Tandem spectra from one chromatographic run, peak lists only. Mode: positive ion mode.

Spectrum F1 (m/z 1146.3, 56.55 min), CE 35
    mass = 355.2 h = 53
    mass = 429.9 h = 42
    mass = 494.5 h = 31
    mass = 815.5 h = 41
    mass = 817.8 h = 32
    mass = 889.8 h = 41
    mass = 947.7 h = 47
    mass = 948.6 h = 72
    mass = 1112.7 h = 100
    mass = 1129.8 h = 85

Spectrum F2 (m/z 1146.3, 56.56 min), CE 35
    mass = 428.9 h = 15
    mass = 444.9 h = 15
    mass = 503.2 h = 18
    mass = 595.7 h = 15
    mass = 755.8 h = 22
    mass = 1029.6 h = 17
    mass = 1072.0 h = 15
    mass = 1099.5 h = 18
    mass = 1110.6 h = 100
    mass = 1127.4 h = 17

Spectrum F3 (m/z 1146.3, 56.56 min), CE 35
    mass = 501.3 h = 67
    mass = 758.7 h = 75
    mass = 870.7 h = 75
    mass = 893.7 h = 71
    mass = 922.6 h = 74
    mass = 936.9 h = 63
    mass = 1084.9 h = 68
    mass = 1089.0 h = 98
    mass = 1102.6 h = 100
    mass = 1111.8 h = 82

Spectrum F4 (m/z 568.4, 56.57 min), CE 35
    mass = 197.1 h = 8
    mass = 209.2 h = 7
    mass = 223.2 h = 7
    mass = 337.7 h = 8
    mass = 338.3 h = 61
    mass = 429.4 h = 7
    mass = 430.3 h = 12
    mass = 476.3 h = 100
    mass = 549.6 h = 10
    mass = 550.4 h = 13

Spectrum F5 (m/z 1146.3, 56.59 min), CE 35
    mass = 341.2 h = 20
    mass = 355.1 h = 57
    mass = 356.1 h = 14
    mass = 429.0 h = 96
    mass = 430.0 h = 28
    mass = 445.1 h = 17
    mass = 503.0 h = 37
    mass = 1110.5 h = 100
    mass = 1111.6 h = 61
    mass = 1112.6 h = 21

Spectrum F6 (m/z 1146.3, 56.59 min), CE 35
    mass = 717.7 h = 30
    mass = 861.0 h = 28
    mass = 864.4 h = 32
    mass = 947.8 h = 33
    mass = 978.7 h = 48
    mass = 1072.2 h = 25
    mass = 1110.4 h = 45
    mass = 1111.0 h = 45
    mass = 1111.8 h = 83
    mass = 1129.8 h = 100

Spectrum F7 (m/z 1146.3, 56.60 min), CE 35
    mass = 325.1 h = 31
    mass = 429.1 h = 28
    mass = 576.9 h = 35
    mass = 886.6 h = 22
    mass = 984.1 h = 22
    mass = 1079.7 h = 33
    mass = 1099.9 h = 49
    mass = 1109.8 h = 55
    mass = 1110.6 h = 100
    mass = 1128.0 h = 48

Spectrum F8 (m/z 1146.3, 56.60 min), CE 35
    mass = 355.2 h = 48
    mass = 417.8 h = 90
    mass = 471.2 h = 39
    mass = 596.8 h = 44
    mass = 779.3 h = 35
    mass = 948.8 h = 38
    mass = 1042.2 h = 40
    mass = 1112.6 h = 100
    mass = 1113.4 h = 84
    mass = 1130.8 h = 38

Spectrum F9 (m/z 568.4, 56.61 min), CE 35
    mass = 197.3 h = 8
    mass = 209.3 h = 9
    mass = 211.2 h = 7
    mass = 323.2 h = 5
    mass = 338.3 h = 70
    mass = 429.5 h = 8
    mass = 430.4 h = 11
    mass = 476.3 h = 100
    mass = 550.0 h = 8
    mass = 550.8 h = 11

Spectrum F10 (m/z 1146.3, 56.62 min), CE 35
    mass = 341.1 h = 23
    mass = 355.1 h = 52
    mass = 370.9 h = 14
    mass = 429.0 h = 100
    mass = 430.0 h = 22
    mass = 444.9 h = 18
    mass = 503.0 h = 37
    mass = 1110.1 h = 48
    mass = 1110.7 h = 47
    mass = 1111.6 h = 34

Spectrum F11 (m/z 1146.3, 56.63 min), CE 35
    mass = 341.2 h = 34
    mass = 627.4 h = 37
    mass = 783.6 h = 65
    mass = 814.3 h = 53
    mass = 887.6 h = 43
    mass = 947.8 h = 63
    mass = 1036.2 h = 37
    mass = 1045.6 h = 39
    mass = 1111.6 h = 100
    mass = 1112.6 h = 95

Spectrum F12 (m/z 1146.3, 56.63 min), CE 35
    mass = 355.1 h = 38
    mass = 371.1 h = 21
    mass = 428.9 h = 38
    mass = 815.8 h = 19
    mass = 868.0 h = 32
    mass = 885.7 h = 23
    mass = 889.7 h = 19
    mass = 973.8 h = 31
    mass = 1110.3 h = 100
    mass = 1127.8 h = 22

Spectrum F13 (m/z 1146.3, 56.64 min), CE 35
    mass = 369.4 h = 29
    mass = 592.9 h = 28
    mass = 722.7 h = 35
    mass = 745.0 h = 33
    mass = 767.8 h = 48
    mass = 846.7 h = 40
    mass = 871.0 h = 36
    mass = 1112.3 h = 100
    mass = 1113.4 h = 37
    mass = 1130.3 h = 43

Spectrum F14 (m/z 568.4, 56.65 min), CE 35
    mass = 197.2 h = 6
    mass = 209.3 h = 7
    mass = 221.3 h = 5
    mass = 337.6 h = 11
    mass = 338.3 h = 60
    mass = 429.3 h = 9
    mass = 430.4 h = 14
    mass = 476.3 h = 100
    mass = 549.5 h = 7
    mass = 550.5 h = 15

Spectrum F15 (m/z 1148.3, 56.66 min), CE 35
    mass = 341.1 h = 24
    mass = 355.1 h = 56
    mass = 356.1 h = 21
    mass = 429.0 h = 98
    mass = 430.0 h = 29
    mass = 445.0 h = 20
    mass = 503.0 h = 42
    mass = 1110.5 h = 100
    mass = 1111.6 h = 60
    mass = 1112.6 h = 24

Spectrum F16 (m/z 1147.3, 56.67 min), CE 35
    mass = 479.9 h = 27
    mass = 624.3 h = 27
    mass = 758.2 h = 100
    mass = 821.0 h = 30
    mass = 833.8 h = 32
    mass = 854.8 h = 31
    mass = 864.0 h = 27
    mass = 947.8 h = 96
    mass = 998.8 h = 36
    mass = 1087.8 h = 32

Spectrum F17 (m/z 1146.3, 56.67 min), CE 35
    mass = 355.1 h = 22
    mass = 493.5 h = 18
    mass = 501.4 h = 23
    mass = 607.6 h = 20
    mass = 787.4 h = 24
    mass = 835.7 h = 29
    mass = 1071.8 h = 18
    mass = 1110.1 h = 28
    mass = 1110.8 h = 100
    mass = 1127.7 h = 24

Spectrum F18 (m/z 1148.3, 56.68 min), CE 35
    mass = 613.8 h = 56
    mass = 789.0 h = 73
    mass = 871.4 h = 77
    mass = 874.3 h = 72
    mass = 893.8 h = 95
    mass = 919.9 h = 59
    mass = 948.7 h = 73
    mass = 965.5 h = 81
    mass = 1130.9 h = 84
    mass = 1132.0 h = 100

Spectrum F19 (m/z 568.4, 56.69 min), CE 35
    mass = 185.2 h = 5
    mass = 197.3 h = 7
    mass = 209.3 h = 7
    mass = 237.2 h = 5
    mass = 338.2 h = 68
    mass = 429.4 h = 8
    mass = 430.4 h = 12
    mass = 476.3 h = 100
    mass = 549.6 h = 10
    mass = 550.5 h = 12

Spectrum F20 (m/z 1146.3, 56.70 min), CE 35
    mass = 341.1 h = 21
    mass = 355.1 h = 57
    mass = 371.1 h = 15
    mass = 429.0 h = 100
    mass = 430.0 h = 27
    mass = 445.0 h = 17
    mass = 503.0 h = 27
    mass = 1110.1 h = 53
    mass = 1110.8 h = 39
    mass = 1111.6 h = 34

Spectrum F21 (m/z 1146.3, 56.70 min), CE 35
    mass = 356.1 h = 20
    mass = 591.6 h = 17
    mass = 623.5 h = 16
    mass = 651.7 h = 13
    mass = 947.7 h = 21
    mass = 1015.8 h = 20
    mass = 1055.9 h = 17
    mass = 1073.4 h = 17
    mass = 1111.1 h = 35
    mass = 1112.5 h = 100

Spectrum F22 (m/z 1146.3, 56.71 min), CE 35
    mass = 323.2 h = 18
    mass = 355.2 h = 30
    mass = 428.9 h = 51
    mass = 527.0 h = 20
    mass = 818.8 h = 28
    mass = 867.8 h = 42
    mass = 885.6 h = 32
    mass = 1085.8 h = 23
    mass = 1110.5 h = 100
    mass = 1127.7 h = 25

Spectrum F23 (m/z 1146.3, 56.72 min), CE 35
    mass = 355.3 h = 52
    mass = 429.2 h = 41
    mass = 569.7 h = 37
    mass = 666.1 h = 53
    mass = 865.7 h = 49
    mass = 888.7 h = 58
    mass = 950.8 h = 36
    mass = 1111.9 h = 100
    mass = 1112.9 h = 84
    mass = 1113.5 h = 40

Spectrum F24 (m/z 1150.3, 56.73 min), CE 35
    mass = 341.1 h = 23
    mass = 429.0 h = 24
    mass = 430.6 h = 27
    mass = 543.5 h = 19
    mass = 841.8 h = 17
    mass = 949.6 h = 15
    mass = 1104.5 h = 31
    mass = 1113.5 h = 100
    mass = 1114.3 h = 51
    mass = 1131.8 h = 26

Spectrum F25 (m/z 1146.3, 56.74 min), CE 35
    mass = 341.1 h = 23
    mass = 355.1 h = 60
    mass = 371.0 h = 15
    mass = 429.1 h = 100
    mass = 430.0 h = 24
    mass = 445.0 h = 16
    mass = 502.9 h = 33
    mass = 1109.7 h = 18
    mass = 1110.6 h = 75
    mass = 1111.6 h = 32

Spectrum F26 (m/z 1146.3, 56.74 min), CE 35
    mass = 326.1 h = 13
    mass = 355.1 h = 15
    mass = 371.3 h = 13
    mass = 429.0 h = 33
    mass = 430.4 h = 16
    mass = 958.3 h = 11
    mass = 1074.0 h = 10
    mass = 1087.8 h = 15
    mass = 1111.4 h = 100
    mass = 1112.6 h = 53

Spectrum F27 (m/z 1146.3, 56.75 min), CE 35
    mass = 341.1 h = 37
    mass = 355.1 h = 28
    mass = 429.1 h = 78
    mass = 515.1 h = 28
    mass = 812.9 h = 26
    mass = 884.5 h = 30
    mass = 885.3 h = 53
    mass = 1110.3 h = 100
    mass = 1111.0 h = 28
    mass = 1128.9 h = 28

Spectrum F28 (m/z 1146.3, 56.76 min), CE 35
    mass = 413.2 h = 17
    mass = 429.3 h = 25
    mass = 504.7 h = 26
    mass = 658.8 h = 18
    mass = 814.9 h = 34
    mass = 1063.8 h = 18
    mass = 1088.8 h = 35
    mass = 1091.9 h = 18
    mass = 1112.4 h = 100
    mass = 1113.4 h = 22

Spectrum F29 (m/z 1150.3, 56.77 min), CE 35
    mass = 373.2 h = 41
    mass = 431.5 h = 51
    mass = 503.1 h = 43
    mass = 796.7 h = 45
    mass = 803.7 h = 76
    mass = 843.6 h = 60
    mass = 929.3 h = 100
    mass = 1105.8 h = 54
    mass = 1114.5 h = 70
    mass = 1132.5 h = 81

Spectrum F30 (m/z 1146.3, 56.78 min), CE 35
    mass = 341.1 h = 23
    mass = 355.1 h = 57
    mass = 356.2 h = 11
    mass = 371.0 h = 15
    mass = 429.0 h = 100
    mass = 430.1 h = 19
    mass = 445.0 h = 17
    mass = 502.9 h = 37
    mass = 1110.5 h = 90
    mass = 1111.6 h = 36

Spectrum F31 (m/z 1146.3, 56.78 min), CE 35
    mass = 355.0 h = 25
    mass = 371.2 h = 12
    mass = 430.1 h = 27
    mass = 445.1 h = 21
    mass = 502.8 h = 17
    mass = 505.3 h = 15
    mass = 865.4 h = 17
    mass = 871.2 h = 12
    mass = 1111.5 h = 100
    mass = 1115.6 h = 14

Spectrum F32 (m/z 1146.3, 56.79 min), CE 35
    mass = 429.0 h = 100
    mass = 614.7 h = 42
    mass = 785.7 h = 57
    mass = 851.8 h = 54
    mass = 866.6 h = 63
    mass = 867.9 h = 50
    mass = 1057.8 h = 68
    mass = 1101.7 h = 37
    mass = 1110.5 h = 66
    mass = 1113.4 h = 50

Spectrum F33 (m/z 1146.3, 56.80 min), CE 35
    mass = 355.2 h = 73
    mass = 356.3 h = 36
    mass = 429.0 h = 45
    mass = 430.1 h = 33
    mass = 840.0 h = 31
    mass = 1049.9 h = 28
    mass = 1112.7 h = 100
    mass = 1113.4 h = 56
    mass = 1116.4 h = 43
    mass = 1131.7 h = 32

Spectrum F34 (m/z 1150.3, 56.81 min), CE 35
    mass = 335.3 h = 72
    mass = 431.1 h = 64
    mass = 723.9 h = 87
    mass = 738.9 h = 63
    mass = 824.6 h = 71
    mass = 825.6 h = 95
    mass = 1064.3 h = 100
    mass = 1092.9 h = 60
    mass = 1117.5 h = 60
    mass = 1119.7 h = 86

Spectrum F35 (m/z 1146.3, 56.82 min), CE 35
    mass = 341.1 h = 20
    mass = 355.1 h = 55
    mass = 429.1 h = 100
    mass = 430.1 h = 34
    mass = 445.0 h = 18
    mass = 502.9 h = 36
    mass = 1110.0 h = 30
    mass = 1110.7 h = 77
    mass = 1111.7 h = 58
    mass = 1112.7 h = 24

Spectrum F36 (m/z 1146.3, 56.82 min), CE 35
    mass = 325.1 h = 42
    mass = 430.1 h = 33
    mass = 480.1 h = 30
    mass = 557.6 h = 31
    mass = 842.4 h = 39
    mass = 885.9 h = 72
    mass = 891.8 h = 47
    mass = 1016.3 h = 30
    mass = 1017.7 h = 34
    mass = 1110.7 h = 100

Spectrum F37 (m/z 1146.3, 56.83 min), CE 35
    mass = 341.2 h = 66
    mass = 429.0 h = 100
    mass = 445.1 h = 66
    mass = 614.6 h = 66
    mass = 866.0 h = 51
    mass = 884.7 h = 60
    mass = 885.4 h = 79
    mass = 1045.9 h = 45
    mass = 1060.5 h = 61
    mass = 1110.7 h = 46

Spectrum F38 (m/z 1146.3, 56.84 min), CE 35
    mass = 354.9 h = 41
    mass = 429.2 h = 46
    mass = 430.2 h = 63
    mass = 431.3 h = 24
    mass = 505.0 h = 22
    mass = 565.5 h = 30
    mass = 870.3 h = 21
    mass = 1112.4 h = 100
    mass = 1113.7 h = 20
    mass = 1130.7 h = 53

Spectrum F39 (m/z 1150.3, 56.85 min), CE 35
    mass = 487.2 h = 20
    mass = 605.3 h = 21
    mass = 757.0 h = 24
    mass = 767.7 h = 21
    mass = 815.7 h = 21
    mass = 837.8 h = 36
    mass = 1103.2 h = 34
    mass = 1104.0 h = 20
    mass = 1113.4 h = 100
    mass = 1132.3 h = 38

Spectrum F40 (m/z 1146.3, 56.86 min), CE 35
    mass = 341.1 h = 24
    mass = 355.2 h = 67
    mass = 356.2 h = 17
    mass = 429.1 h = 100
    mass = 430.2 h = 32
    mass = 502.9 h = 36
    mass = 1109.9 h = 19
    mass = 1110.6 h = 97
    mass = 1111.5 h = 77
    mass = 1112.5 h = 20

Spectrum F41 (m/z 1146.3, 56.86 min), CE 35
    mass = 340.8 h = 11
    mass = 355.1 h = 27
    mass = 371.0 h = 9
    mass = 429.0 h = 41
    mass = 502.9 h = 13
    mass = 576.8 h = 7
    mass = 947.7 h = 8
    mass = 1110.3 h = 100
    mass = 1111.5 h = 28
    mass = 1128.9 h = 6

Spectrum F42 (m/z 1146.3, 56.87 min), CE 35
    mass = 429.1 h = 21
    mass = 624.3 h = 45
    mass = 845.7 h = 22
    mass = 865.2 h = 18
    mass = 867.3 h = 32
    mass = 884.5 h = 100
    mass = 885.5 h = 64
    mass = 886.5 h = 17
    mass = 1087.9 h = 18
    mass = 1110.2 h = 36

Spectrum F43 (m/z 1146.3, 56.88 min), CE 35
    mass = 605.6 h = 60
    mass = 623.3 h = 100
    mass = 848.9 h = 76
    mass = 866.7 h = 70
    mass = 884.6 h = 74
    mass = 886.7 h = 62
    mass = 986.6 h = 62
    mass = 1031.0 h = 71
    mass = 1046.5 h = 72
    mass = 1131.8 h = 65

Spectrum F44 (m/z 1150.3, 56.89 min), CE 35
    mass = 727.2 h = 39
    mass = 871.5 h = 50
    mass = 877.2 h = 41
    mass = 884.2 h = 45
    mass = 887.4 h = 45
    mass = 945.5 h = 48
    mass = 1013.3 h = 87
    mass = 1081.2 h = 100
    mass = 1082.0 h = 81
    mass = 1103.1 h = 48

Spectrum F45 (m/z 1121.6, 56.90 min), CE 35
    mass = 509.3 h = 4
    mass = 843.5 h = 100
    mass = 844.5 h = 39
    mass = 845.6 h = 7

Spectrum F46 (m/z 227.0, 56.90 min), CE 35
    mass = 90.8 h = 10
    mass = 158.9 h = 100
    mass = 206.1 h = 5
    mass = 209.1 h = 4

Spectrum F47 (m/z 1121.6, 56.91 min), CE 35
    mass = 843.4 h = 100
    mass = 844.5 h = 50

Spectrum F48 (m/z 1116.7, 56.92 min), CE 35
    mass = 455.4 h = 19
    mass = 617.4 h = 48
    mass = 618.5 h = 26
    mass = 855.4 h = 79
    mass = 856.4 h = 52
    mass = 877.3 h = 78
    mass = 878.3 h = 76
    mass = 968.5 h = 21
    mass = 1048.5 h = 100
    mass = 1070.2 h = 57

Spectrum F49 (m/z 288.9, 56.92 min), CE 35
    mass = 90.9 h = 5
    mass = 166.2 h = 5
    mass = 220.9 h = 100
    mass = 243.0 h = 5
    mass = 247.8 h = 50
    mass = 265.7 h = 7
    mass = 268.2 h = 7
    mass = 270.3 h = 11
    mass = 271.2 h = 8
    mass = 277.4 h = 4

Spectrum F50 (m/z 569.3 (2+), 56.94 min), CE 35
    mass = 430.5 h = 100
    mass = 431.5 h = 7

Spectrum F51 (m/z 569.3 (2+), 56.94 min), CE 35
    mass = 430.4 h = 100

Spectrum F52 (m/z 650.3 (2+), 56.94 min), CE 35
    mass = 344.3 h = 5
    mass = 511.5 h = 100

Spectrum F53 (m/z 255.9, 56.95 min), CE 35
    mass = 215.0 h = 100
    mass = 232.6 h = 6

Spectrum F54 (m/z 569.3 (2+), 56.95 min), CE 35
    mass = 430.6 h = 100
    mass = 431.4 h = 17

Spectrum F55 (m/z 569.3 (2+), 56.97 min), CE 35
    mass = 430.5 h = 100
    mass = 431.4 h = 8

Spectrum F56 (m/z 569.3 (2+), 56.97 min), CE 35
    mass = 430.5 h = 100

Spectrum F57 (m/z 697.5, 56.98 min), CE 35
    mass = 599.6 h = 100
    mass = 679.5 h = 5

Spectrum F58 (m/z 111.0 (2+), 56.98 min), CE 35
    mass = 90.5 h = 100
    mass = 99.4 h = 45

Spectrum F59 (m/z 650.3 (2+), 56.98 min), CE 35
    mass = 511.4 h = 100

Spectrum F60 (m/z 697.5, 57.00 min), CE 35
    mass = 599.5 h = 100
    mass = 600.6 h = 22

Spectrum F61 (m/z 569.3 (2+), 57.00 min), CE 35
    mass = 430.4 h = 100

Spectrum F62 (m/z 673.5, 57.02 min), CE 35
    mass = 393.3 h = 9
    mass = 534.7 h = 8
    mass = 574.8 h = 16
    mass = 575.6 h = 100
    mass = 592.0 h = 10
    mass = 654.6 h = 9
    mass = 655.4 h = 22
    mass = 660.8 h = 11
    mass = 662.5 h = 14
    mass = 663.5 h = 13

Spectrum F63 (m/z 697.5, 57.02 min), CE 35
    mass = 599.5 h = 55
    mass = 600.6 h = 100
    mass = 679.5 h = 5
    mass = 680.6 h = 7

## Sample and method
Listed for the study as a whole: Medicago truncatula, blank sample
Acquired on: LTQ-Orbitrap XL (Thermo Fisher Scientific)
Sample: cultivar: Jemalong A17; treatment: 15N-labeled; organism: Medicago truncatula
Project: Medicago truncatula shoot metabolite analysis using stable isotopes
